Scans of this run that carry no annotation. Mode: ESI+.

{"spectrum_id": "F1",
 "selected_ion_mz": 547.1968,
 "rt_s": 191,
 "x": [338.106,337.105,233.078,181.051],
 "height": [18,100,12,5]}

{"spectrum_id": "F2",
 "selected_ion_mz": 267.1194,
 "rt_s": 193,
 "x": [267.120,249.136,245.046,240.024,221.980,194.956,180.991,170.975,125.093,124.990],
 "height": [100,4,6,4,4,4,4,4,4,5]}

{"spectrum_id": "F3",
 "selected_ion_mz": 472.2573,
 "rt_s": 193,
 "x": [472.253,469.751,469.269,340.672,263.132,232.124,188.104,144.075,133.086,131.128],
 "height": [100,19,14,9,9,11,11,10,11,10]}

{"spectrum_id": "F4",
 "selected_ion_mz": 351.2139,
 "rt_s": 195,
 "x": [351.213,349.192,349.163,334.321,333.195,233.079,209.118,195.216,190.028,189.117],
 "height": [100,21,18,6,7,6,7,5,5,5]}

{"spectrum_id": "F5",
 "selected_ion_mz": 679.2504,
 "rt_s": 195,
 "x": [367.206,366.139,365.136,338.107,337.106],
 "height": [6,13,100,12,48]}

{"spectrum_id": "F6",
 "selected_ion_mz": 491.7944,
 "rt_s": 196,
 "x": [483.281,445.071,410.180,365.088,333.107,267.149,226.024,179.001,89.059,88.047],
 "height": [100,55,70,49,56,45,51,46,48,45]}

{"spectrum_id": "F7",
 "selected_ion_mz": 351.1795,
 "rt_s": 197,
 "x": [351.184,349.204,333.203,311.127,293.139,277.107,265.092,235.093,228.027,168.037],
 "height": [100,27,24,9,29,11,9,59,12,9]}

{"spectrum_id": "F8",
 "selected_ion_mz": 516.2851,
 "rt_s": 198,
 "x": [516.283,513.278,505.295,373.097,199.126,181.057,166.089,164.099,133.091,105.030],
 "height": [100,24,28,13,17,15,12,14,12,17]}

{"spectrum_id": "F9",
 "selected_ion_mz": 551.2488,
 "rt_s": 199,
 "x": [549.147,495.401,395.219,383.093,343.113,338.109,337.104,337.040,181.051,133.100],
 "height": [14,14,14,29,14,33,100,15,44,36]}

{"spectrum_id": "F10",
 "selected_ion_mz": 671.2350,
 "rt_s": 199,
 "x": [492.407,486.672,443.331,343.104,339.122,312.082,311.125,232.110,199.075,181.049],
 "height": [14,12,12,19,14,15,23,13,15,100]}

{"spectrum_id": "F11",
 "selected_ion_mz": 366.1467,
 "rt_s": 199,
 "x": [347.175,303.159,263.128,244.108,243.102,198.769,157.085,151.040,149.061,145.099],
 "height": [84,89,79,84,84,100,74,82,74,74]}

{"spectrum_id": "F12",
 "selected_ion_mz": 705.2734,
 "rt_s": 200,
 "x": [367.159,366.142,365.131,345.176,343.099,215.071,199.060,182.052,181.050,155.070],
 "height": [15,43,83,18,26,16,16,24,100,19]}

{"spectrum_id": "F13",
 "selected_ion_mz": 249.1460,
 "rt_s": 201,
 "x": [249.146,239.108,238.000,227.121,215.027,204.859,203.145,185.923,174.098,105.040],
 "height": [100,5,5,6,7,5,5,5,5,12]}

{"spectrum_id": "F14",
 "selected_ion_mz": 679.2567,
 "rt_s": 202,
 "x": [366.138,365.191,365.137,338.108,337.105],
 "height": [13,6,100,13,36]}

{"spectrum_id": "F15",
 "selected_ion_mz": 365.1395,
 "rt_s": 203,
 "x": [365.137,363.215,363.173,349.199,317.085,291.193,277.093,215.032,203.127,191.105],
 "height": [100,2,4,2,2,3,2,2,2,2]}

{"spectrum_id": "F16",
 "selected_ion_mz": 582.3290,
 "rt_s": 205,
 "x": [582.321,579.313,337.097,267.157,265.143,202.081,188.110,167.061,165.067,133.084],
 "height": [100,17,13,21,16,13,12,12,11,13]}

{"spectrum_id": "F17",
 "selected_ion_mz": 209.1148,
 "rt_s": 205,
 "x": [209.117,198.077,193.137,191.037,153.092,149.059,135.086,127.113,125.095,105.032],
 "height": [100,11,10,10,12,45,11,15,10,28]}

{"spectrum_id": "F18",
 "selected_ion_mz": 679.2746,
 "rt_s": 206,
 "x": [366.139,365.136,338.108,337.104],
 "height": [15,100,12,50]}

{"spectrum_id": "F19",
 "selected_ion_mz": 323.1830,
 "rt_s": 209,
 "x": [323.184,321.165,321.134,256.138,204.109,181.032,180.077,151.049,123.045,121.104],
 "height": [100,29,17,9,12,9,9,10,9,9]}

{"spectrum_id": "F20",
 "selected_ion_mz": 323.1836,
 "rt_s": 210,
 "x": [323.181,321.132,303.039,302.674,252.062,249.148,229.079,211.135,192.012,123.029],
 "height": [100,7,8,7,7,7,9,9,7,8]}

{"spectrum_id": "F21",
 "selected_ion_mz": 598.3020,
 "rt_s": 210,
 "x": [598.298,595.347,477.990,471.300,450.129,407.052,337.107,283.142,184.073,124.996],
 "height": [100,16,11,8,9,10,21,10,84,10]}

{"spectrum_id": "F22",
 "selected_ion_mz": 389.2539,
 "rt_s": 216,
 "x": [389.249,387.264,387.232,381.675,333.163,304.133,265.185,247.090,183.109,145.023],
 "height": [100,7,7,5,8,6,5,8,5,5]}

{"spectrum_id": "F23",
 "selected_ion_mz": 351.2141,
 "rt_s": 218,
 "x": [351.214,349.194,349.158,335.199,333.201,330.055,295.188,256.857,174.048,123.083],
 "height": [100,11,5,2,2,2,2,1,2,2]}

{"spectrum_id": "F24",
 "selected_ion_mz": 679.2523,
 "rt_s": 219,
 "x": [366.139,365.136,338.098,337.102],
 "height": [21,100,6,53]}

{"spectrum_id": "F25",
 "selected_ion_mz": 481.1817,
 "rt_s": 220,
 "x": [481.189,479.254,437.984,396.123,388.089,319.134,307.156,202.057,137.061,131.089],
 "height": [100,17,8,8,8,8,8,7,11,8]}

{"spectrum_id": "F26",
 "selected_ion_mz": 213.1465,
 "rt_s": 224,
 "x": [213.145,191.081,187.065,175.090,151.065,150.063,149.939,149.058,132.047,105.035],
 "height": [100,13,9,11,10,16,12,11,11,9]}

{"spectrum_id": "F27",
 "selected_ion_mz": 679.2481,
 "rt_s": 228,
 "x": [366.141,365.137,338.105,337.102],
 "height": [17,100,9,54]}

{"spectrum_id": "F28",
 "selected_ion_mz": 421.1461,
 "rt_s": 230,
 "x": [421.148,419.241,419.200,389.664,379.107,265.117,233.079,191.119,185.115,152.997],
 "height": [100,17,8,4,5,5,5,4,3,5]}

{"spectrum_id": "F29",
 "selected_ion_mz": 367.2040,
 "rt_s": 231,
 "x": [367.207,365.190,365.135],
 "height": [25,5,100]}

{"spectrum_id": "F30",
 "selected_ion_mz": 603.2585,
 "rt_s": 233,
 "x": [366.138,365.137,261.108],
 "height": [32,100,25]}

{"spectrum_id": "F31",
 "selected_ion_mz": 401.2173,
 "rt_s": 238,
 "x": [401.220,296.099,245.143,227.125,197.011,189.112,157.086,125.095,97.102,83.085],
 "height": [100,20,16,17,10,13,18,21,12,33]}

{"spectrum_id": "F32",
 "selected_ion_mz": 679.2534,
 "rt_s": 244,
 "x": [367.147,366.136,365.137,353.231,338.108,337.106],
 "height": [6,14,100,4,16,62]}

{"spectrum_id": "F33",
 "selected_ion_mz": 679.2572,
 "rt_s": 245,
 "x": [366.136,365.135,338.109,337.104],
 "height": [13,100,8,50]}

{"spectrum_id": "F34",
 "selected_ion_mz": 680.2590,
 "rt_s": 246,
 "x": [366.140,365.136,338.111,337.102],
 "height": [31,100,7,45]}

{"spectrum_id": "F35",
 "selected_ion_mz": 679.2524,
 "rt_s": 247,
 "x": [366.139,365.136,338.108,337.107],
 "height": [35,100,9,40]}

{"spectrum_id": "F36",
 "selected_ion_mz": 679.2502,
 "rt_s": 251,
 "x": [366.140,365.136,338.112,337.105],
 "height": [14,100,12,60]}

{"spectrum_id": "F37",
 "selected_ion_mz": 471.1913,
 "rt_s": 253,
 "x": [471.189,301.098,264.083,263.082,261.101,259.081,245.066,227.126,227.057,209.049],
 "height": [100,32,13,43,12,11,36,21,29,30]}

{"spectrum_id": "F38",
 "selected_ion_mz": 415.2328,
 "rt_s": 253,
 "x": [415.230,399.199,379.252,369.205,227.126,189.111,149.058,125.095,97.100,81.072],
 "height": [100,6,6,6,19,16,9,20,6,7]}

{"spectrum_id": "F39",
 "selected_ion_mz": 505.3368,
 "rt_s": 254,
 "x": [505.335,503.297,503.275,489.575,479.126,463.289,348.102,301.161,245.141,245.110],
 "height": [100,8,6,6,6,6,6,9,6,7]}

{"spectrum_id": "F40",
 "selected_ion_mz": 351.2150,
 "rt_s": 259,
 "x": [351.213,349.191,329.701,269.100,223.173,137.104,129.089,123.116,109.100,93.070],
 "height": [100,14,6,11,7,6,7,7,7,9]}

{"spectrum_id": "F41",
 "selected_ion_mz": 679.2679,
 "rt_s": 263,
 "x": [366.139,365.136,338.104,337.105],
 "height": [18,100,9,44]}

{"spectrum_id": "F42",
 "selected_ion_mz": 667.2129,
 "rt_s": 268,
 "x": [354.104,353.102,338.108,337.108],
 "height": [14,100,7,44]}

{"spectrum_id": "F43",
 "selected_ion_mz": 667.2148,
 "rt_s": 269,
 "x": [355.109,354.112,354.086,353.100,349.196,339.110,338.114,337.103],
 "height": [7,13,10,100,5,7,10,48]}

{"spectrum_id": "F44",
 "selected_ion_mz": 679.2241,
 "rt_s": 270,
 "x": [367.143,366.138,365.201,365.137,339.113,338.106,337.105],
 "height": [4,28,5,100,6,15,69]}

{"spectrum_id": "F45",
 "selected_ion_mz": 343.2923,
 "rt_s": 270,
 "x": [241.234,240.232,240.195,164.077,163.075,105.034],
 "height": [9,30,5,8,100,17]}

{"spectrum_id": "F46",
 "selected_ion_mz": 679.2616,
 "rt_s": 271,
 "x": [366.140,365.137,365.094,338.106,337.106],
 "height": [25,100,6,12,44]}

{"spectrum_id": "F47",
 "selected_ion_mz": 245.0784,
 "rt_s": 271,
 "x": [245.076,233.095,224.119,209.159,183.058,178.999,171.093,105.041,87.044,81.065],
 "height": [100,11,7,8,7,7,7,9,7,7]}

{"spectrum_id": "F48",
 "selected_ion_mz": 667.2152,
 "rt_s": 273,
 "x": [665.350,373.067,354.101,353.236,353.100,338.106,337.106,335.212,335.185,145.105],
 "height": [12,6,29,7,79,21,100,11,8,6]}

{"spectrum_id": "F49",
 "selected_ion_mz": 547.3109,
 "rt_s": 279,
 "x": [547.303,511.295,451.046,403.170,383.199,363.107,359.204,338.121,337.102,233.079],
 "height": [15,9,11,8,8,9,10,21,100,17]}

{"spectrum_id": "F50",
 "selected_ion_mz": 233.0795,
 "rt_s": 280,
 "x": [233.078,221.052,200.102,198.215,172.076,162.124,160.962,109.099,105.034,81.071],
 "height": [100,4,4,7,6,5,5,4,12,5]}

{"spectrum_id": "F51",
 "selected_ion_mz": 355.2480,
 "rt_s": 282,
 "x": [355.244,353.235,353.192,288.940,273.171,243.010,222.944,205.074,105.068,105.034],
 "height": [100,19,11,7,7,7,8,7,7,7]}

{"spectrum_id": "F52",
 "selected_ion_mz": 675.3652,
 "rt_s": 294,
 "x": [657.362,462.109,366.133,365.135,343.127,338.103,337.105,189.116,149.060,85.071],
 "height": [12,4,9,100,4,5,60,8,9,4]}

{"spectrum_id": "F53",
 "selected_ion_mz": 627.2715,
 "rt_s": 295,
 "x": [627.270,594.073,574.322,457.172,453.188,441.229,439.166,337.100,263.075,245.070],
 "height": [100,13,17,18,17,12,32,16,11,17]}

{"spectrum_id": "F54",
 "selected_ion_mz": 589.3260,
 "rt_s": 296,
 "x": [571.309,553.299,415.239,401.216,397.227,383.204,227.132,213.111,189.113,125.095],
 "height": [44,35,31,53,34,30,100,21,26,44]}

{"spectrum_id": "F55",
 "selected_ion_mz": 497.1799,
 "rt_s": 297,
 "x": [497.179,495.293,495.021,465.212,382.101,381.096,283.177,243.942,233.082,121.072],
 "height": [100,4,5,4,5,11,6,4,10,4]}

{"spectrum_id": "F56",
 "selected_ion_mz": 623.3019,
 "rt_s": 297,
 "x": [623.308,621.415,621.292,474.273,437.222,383.214,371.218,352.948,337.101,307.196],
 "height": [100,95,10,12,20,9,11,11,19,11]}

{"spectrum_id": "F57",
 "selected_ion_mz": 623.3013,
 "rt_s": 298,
 "x": [623.298,621.418,621.368,620.384,540.005,417.198,416.063,365.142,337.105,307.191],
 "height": [100,77,14,12,17,14,13,27,29,14]}

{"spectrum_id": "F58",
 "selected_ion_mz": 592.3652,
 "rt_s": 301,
 "x": [589.397,570.764,449.019,439.997,415.233,365.127,288.117,210.145,171.108,125.094],
 "height": [94,83,92,79,92,100,77,81,75,90]}

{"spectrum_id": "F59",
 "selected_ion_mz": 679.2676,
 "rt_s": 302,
 "x": [677.441,367.148,366.137,365.136,338.106,337.104],
 "height": [5,6,18,100,15,68]}

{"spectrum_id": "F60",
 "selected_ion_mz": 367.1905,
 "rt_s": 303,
 "x": [365.134,198.999,180.993,105.035],
 "height": [100,5,8,4]}

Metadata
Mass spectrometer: maXis
Sample: run type: blank
Title: Danone fermentation study
